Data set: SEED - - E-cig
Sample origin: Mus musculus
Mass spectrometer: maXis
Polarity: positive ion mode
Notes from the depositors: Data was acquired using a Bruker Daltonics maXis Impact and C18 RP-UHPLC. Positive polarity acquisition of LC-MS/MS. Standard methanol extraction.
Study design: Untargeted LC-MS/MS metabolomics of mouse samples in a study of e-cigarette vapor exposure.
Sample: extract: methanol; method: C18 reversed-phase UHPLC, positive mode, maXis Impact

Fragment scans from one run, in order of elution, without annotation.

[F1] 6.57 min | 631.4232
mzs: [95.0856, 261.2220, 279.2328, 317.1765, 318.1816, 319.1781, 335.1875, 336.1930, 337.1978, 353.1978, 354.2021, 355.2098, 531.2987, 570.2947, 587.3243, 588.3257, 589.3358, 605.3336]
intensities: [4, 6, 3, 45, 9, 3, 100, 28, 3, 47, 8, 4, 4, 3, 54, 18, 4, 3]

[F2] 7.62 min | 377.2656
mzs: [81.0693, 112.9879, 130.9998, 132.0007, 135.1173, 149.0115, 167.0196, 197.1177, 206.1254, 243.1480, 319.1924, 320.1973, 337.2026, 338.2095, 339.2006, 341.1813, 355.2151, 377.2666]
intensities: [5, 4, 10, 4, 3, 16, 3, 4, 3, 3, 25, 18, 49, 28, 4, 5, 4, 100]

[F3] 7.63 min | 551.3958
mzs: [112.0260, 131.0015, 131.0696, 149.0093, 197.1174, 206.1250, 243.1409, 263.2341, 319.1922, 320.1970, 337.2040, 337.2651, 338.2062, 355.2156, 374.2581, 374.7590, 375.2527, 393.2329]
intensities: [9, 25, 12, 21, 36, 27, 31, 9, 43, 8, 95, 7, 22, 12, 100, 50, 11, 16]

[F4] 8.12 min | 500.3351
mzs: [218.1159, 242.1158, 244.1326, 257.1399, 298.1744, 319.1917, 328.2209, 329.2269, 369.2084, 372.2160, 373.2202, 374.2222, 484.3044]
intensities: [7, 12, 3, 3, 3, 2, 2, 2, 3, 100, 26, 4, 3]

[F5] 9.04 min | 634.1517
mzs: [223.0629, 225.0591, 226.0531, 284.8121, 287.0014, 299.0602, 300.0614, 356.0636, 357.0656, 358.0680, 374.1015, 431.0862, 634.1500]
intensities: [10, 10, 7, 7, 9, 8, 16, 11, 16, 18, 7, 6, 100]

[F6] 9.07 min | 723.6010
mzs: [551.5003, 723.6011]
intensities: [1, 100]

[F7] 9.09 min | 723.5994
mzs: [184.0727, 551.5055, 723.6031]
intensities: [7, 5, 100]

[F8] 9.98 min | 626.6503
mzs: [190.9016, 351.9695, 394.9738, 415.9711, 475.9902, 476.9957, 477.9901, 478.9855, 539.9972, 541.0091, 542.0066, 558.0128, 559.0154, 560.0233, 622.0275, 623.0329, 624.0331, 625.0361]
intensities: [11, 3, 5, 3, 4, 3, 5, 5, 3, 21, 5, 3, 5, 4, 6, 100, 90, 9]

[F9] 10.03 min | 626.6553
mzs: [80.9472, 125.9898, 190.9018, 393.9759, 413.9734, 414.9781, 476.9980, 478.9874, 540.0072, 541.0117, 542.0055, 559.0206, 560.0233, 622.0369, 622.9586, 623.0309, 624.0346, 625.0366]
intensities: [3, 4, 7, 3, 3, 5, 8, 5, 3, 11, 4, 5, 5, 5, 3, 100, 80, 6]

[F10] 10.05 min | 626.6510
mzs: [190.9013, 245.9349, 291.9379, 331.9454, 393.9715, 477.9891, 478.9884, 479.9883, 540.0004, 541.0044, 542.0104, 559.0223, 560.0212, 622.0272, 623.0309, 624.0333, 625.0355]
intensities: [16, 3, 4, 4, 3, 4, 5, 3, 3, 18, 7, 9, 5, 8, 100, 89, 10]

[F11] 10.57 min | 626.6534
mzs: [190.9003, 191.9029, 290.8214, 393.9730, 476.9927, 477.9837, 478.9861, 539.9979, 541.0120, 542.0106, 559.0175, 622.0292, 623.0330, 623.9726, 624.0344, 625.0269]
intensities: [33, 6, 6, 5, 6, 6, 5, 4, 16, 5, 7, 8, 100, 5, 87, 9]

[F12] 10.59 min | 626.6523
mzs: [190.9018, 191.9047, 393.9714, 394.9732, 456.9909, 477.0017, 478.0042, 478.9893, 540.0061, 541.0085, 542.0101, 559.0208, 622.0256, 623.0316, 624.0310, 625.0338]
intensities: [19, 5, 6, 5, 7, 5, 5, 5, 6, 16, 10, 5, 10, 100, 67, 13]

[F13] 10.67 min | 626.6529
mzs: [124.0856, 190.9005, 467.3075, 476.9974, 477.9915, 540.0121, 541.0116, 559.0189, 621.4123, 623.0311, 624.0333, 625.0406]
intensities: [6, 29, 9, 7, 8, 6, 11, 7, 7, 100, 72, 9]

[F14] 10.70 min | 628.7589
mzs: [158.9530, 190.9008, 191.9009, 389.2370, 467.3135, 505.3314, 563.3740, 628.7584]
intensities: [2, 6, 2, 2, 2, 3, 2, 100]

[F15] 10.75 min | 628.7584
mzs: [158.9606, 190.9005, 351.2261, 380.2442, 389.2508, 438.2878, 447.2855, 467.3096, 505.3259, 563.3637, 621.4183, 622.4221, 628.7593]
intensities: [2, 5, 2, 2, 3, 2, 2, 2, 1, 2, 2, 2, 100]

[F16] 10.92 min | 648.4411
mzs: [158.9608, 284.8130, 389.2471, 409.2569, 438.2916, 447.2929, 467.3120, 505.3346, 525.3546, 525.8574, 563.3788, 645.4265, 648.4406]
intensities: [3, 4, 2, 3, 2, 6, 2, 3, 2, 3, 3, 2, 100]

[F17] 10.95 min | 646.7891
mzs: [117.0891, 175.1333, 190.8995, 216.9222, 342.2169, 371.2399, 380.2469, 389.2560, 409.2651, 438.2877, 438.7907, 447.2948, 466.2964, 496.3273, 505.3319, 525.3501, 621.4000, 622.4305]
intensities: [63, 45, 84, 54, 49, 64, 51, 80, 80, 83, 67, 100, 46, 70, 89, 47, 55, 54]

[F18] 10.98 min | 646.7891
mzs: [117.0898, 140.9036, 190.9012, 313.1991, 331.2008, 389.2513, 409.2596, 438.2887, 438.7840, 447.2930, 467.8119, 468.3068, 496.3333, 505.3341, 525.3520, 554.3730, 563.3701, 621.4222]
intensities: [40, 33, 60, 39, 59, 61, 67, 97, 34, 100, 41, 34, 38, 54, 55, 39, 91, 67]

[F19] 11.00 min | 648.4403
mzs: [157.0998, 175.1336, 351.2248, 380.2475, 380.7440, 389.2474, 409.2663, 409.7679, 438.2927, 438.7855, 447.2923, 496.3252, 496.8322, 505.3331, 563.3762, 621.4166, 645.9246, 648.4409]
intensities: [2, 2, 1, 2, 2, 2, 2, 2, 3, 1, 2, 2, 1, 3, 2, 2, 1, 100]

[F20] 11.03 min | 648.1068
mzs: [80.9472, 82.9422, 117.0906, 158.9655, 186.1285, 331.2075, 380.2507, 389.2494, 409.2694, 438.2950, 447.2904, 467.3073, 487.3302, 496.3220, 505.3357, 563.3759, 621.4187, 648.1062]
intensities: [1, 1, 1, 1, 1, 1, 2, 3, 2, 2, 4, 2, 1, 1, 3, 2, 3, 100]

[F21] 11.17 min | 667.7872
mzs: [158.9598, 190.9012, 351.2279, 409.2627, 438.2907, 438.7902, 447.2877, 496.3240, 505.3327, 621.4098, 667.7896]
intensities: [6, 3, 3, 3, 3, 3, 3, 3, 4, 4, 100]

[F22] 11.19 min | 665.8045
mzs: [117.0896, 136.0605, 158.9624, 186.1213, 190.9019, 226.9494, 294.9342, 351.2232, 380.2474, 389.2475, 409.2632, 438.2863, 447.2967, 467.3090, 505.3281, 554.3586, 563.3698, 621.4228]
intensities: [37, 28, 100, 42, 31, 28, 24, 23, 56, 59, 56, 35, 26, 29, 46, 24, 29, 27]

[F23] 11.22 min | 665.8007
mzs: [158.9635, 190.8988, 226.9488, 351.2180, 371.2357, 389.2487, 409.2637, 409.7744, 438.2873, 447.2918, 467.3101, 496.3270, 497.3237, 505.3314, 525.3513, 563.3727, 621.4205, 622.4167]
intensities: [100, 37, 48, 41, 58, 53, 79, 44, 45, 88, 55, 46, 37, 75, 63, 47, 68, 38]

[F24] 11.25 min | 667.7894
mzs: [158.9640, 186.1229, 284.8130, 380.2416, 389.2498, 409.2624, 409.7659, 438.2885, 467.3090, 467.8080, 496.3322, 505.3293, 525.3525, 554.8775, 563.3763, 621.4147, 622.4261, 667.7878]
intensities: [2, 2, 1, 2, 2, 1, 1, 2, 2, 2, 2, 2, 2, 1, 2, 3, 1, 100]

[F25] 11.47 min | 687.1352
mzs: [80.9474, 90.9764, 158.9635, 186.1227, 190.9013, 216.9243, 438.7893, 447.2922, 467.3094, 467.8137, 496.3279, 554.3582, 621.4236, 667.4514, 679.4675, 685.4354, 687.1360]
intensities: [3, 4, 8, 4, 3, 5, 3, 3, 4, 3, 3, 3, 3, 3, 3, 21, 100]

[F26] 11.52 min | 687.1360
mzs: [90.9755, 117.0881, 158.9632, 216.9216, 218.9170, 389.2505, 409.2664, 438.2870, 447.2908, 467.3097, 496.3308, 496.8342, 505.3355, 525.3607, 563.3715, 679.4606, 685.4423, 687.1346]
intensities: [2, 2, 3, 3, 2, 4, 2, 3, 2, 2, 2, 2, 2, 2, 2, 2, 7, 100]

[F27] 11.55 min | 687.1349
mzs: [158.9621, 216.9222, 380.2469, 389.2506, 409.2627, 438.2888, 438.7864, 447.2917, 467.3057, 467.8091, 496.3297, 505.3379, 525.3527, 563.3736, 621.4178, 679.4650, 685.4427, 687.1347]
intensities: [2, 2, 3, 4, 3, 4, 2, 3, 4, 3, 3, 2, 3, 2, 2, 2, 7, 100]

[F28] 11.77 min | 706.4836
mzs: [90.9751, 158.9622, 226.9511, 438.7857, 447.2825, 505.3373, 686.8038, 687.1375, 687.4532, 687.8011, 706.4815]
intensities: [5, 8, 12, 4, 4, 4, 10, 10, 7, 4, 100]

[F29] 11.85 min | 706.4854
mzs: [157.1175, 158.9635, 175.1301, 226.9500, 313.1973, 380.2481, 389.2513, 409.2720, 438.2921, 447.2928, 496.3296, 505.3354, 525.3489, 525.8699, 554.3746, 612.4005, 679.4614, 706.4836]
intensities: [2, 3, 1, 4, 3, 3, 2, 2, 4, 2, 1, 2, 2, 2, 2, 2, 3, 100]

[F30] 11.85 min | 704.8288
mzs: [90.9755, 158.9638, 215.1435, 226.9504, 273.1865, 294.9423, 351.2229, 380.2458, 389.2523, 409.2651, 438.2830, 447.2940, 467.3084, 496.3313, 505.3330, 526.3571, 554.3749, 621.4241]
intensities: [15, 29, 16, 100, 17, 23, 26, 26, 24, 19, 38, 15, 26, 30, 25, 17, 24, 22]

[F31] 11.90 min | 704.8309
mzs: [186.1230, 215.1432, 226.9510, 313.1947, 342.2158, 380.2467, 389.2517, 409.2665, 438.2868, 447.2925, 467.3119, 496.3275, 496.8283, 505.3302, 525.3554, 563.3782, 621.4219, 679.4572]
intensities: [49, 39, 86, 38, 49, 57, 53, 94, 100, 70, 65, 64, 39, 54, 49, 70, 51, 67]

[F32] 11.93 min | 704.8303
mzs: [81.0313, 158.9635, 226.9496, 351.2245, 380.2448, 389.2520, 409.2640, 438.2823, 447.2911, 467.3088, 467.8146, 496.3283, 505.3304, 525.8513, 554.3712, 554.8773, 621.4210, 679.4587]
intensities: [39, 42, 89, 40, 64, 57, 93, 70, 86, 100, 35, 71, 44, 37, 45, 48, 48, 52]

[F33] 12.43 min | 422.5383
mzs: [131.0002, 149.0110, 297.4868, 327.4998, 376.5116, 413.9787]
intensities: [100, 98, 22, 18, 24, 18]

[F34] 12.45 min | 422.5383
mzs: [112.9918, 131.0010, 149.0109, 413.9745]
intensities: [39, 100, 97, 24]
